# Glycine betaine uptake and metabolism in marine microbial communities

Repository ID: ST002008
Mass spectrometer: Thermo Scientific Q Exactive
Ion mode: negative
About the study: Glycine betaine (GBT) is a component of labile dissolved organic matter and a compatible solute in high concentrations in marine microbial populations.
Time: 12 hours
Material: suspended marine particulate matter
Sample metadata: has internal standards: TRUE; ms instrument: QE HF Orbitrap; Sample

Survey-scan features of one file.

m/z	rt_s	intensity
193.0500	405	2.2e5
92.0493	406	1.4e5
305.6792	407	8.5e5
299.6850	407	4.6e5
224.7624	408	3.2e5
63.9994	408	1.7e5
227.2013	408	1.6e5
176.8489	408	1.2e5
117.0544	408	8.2e4
115.0752	408	4.8e5
154.0864	408	1.7e5
96.9761	408	1.5e5
175.0616	409	1.5e5
171.8468	409	1.1e5
145.0509	410	6.9e5
171.0667	410	6.9e5
121.0508	410	6.2e5
130.0399	410	5.9e5
131.0352	410	5.4e5
163.0615	410	5.4e5
157.0510	410	5.3e5
118.0398	410	4.4e5
222.7643	410	3.6e5
60.9566	410	3.5e5
162.0663	410	2.4e5
220.7664	410	2.3e5
100.0392	410	1.4e5
239.1062	410	1.2e5
115.0389	410	1.1e5
90.9701	411	9.6e4
72.0078	412	1.3e5
208.0608	412	9.7e4
223.8931	413	1.6e5
143.1066	414	4.0e5
61.0358	414	3.8e5
80.9215	414	3.4e5
390.8212	414	2.6e5
182.8241	416	1.0e6
60.8694	416	6.3e5
162.8400	416	2.2e5
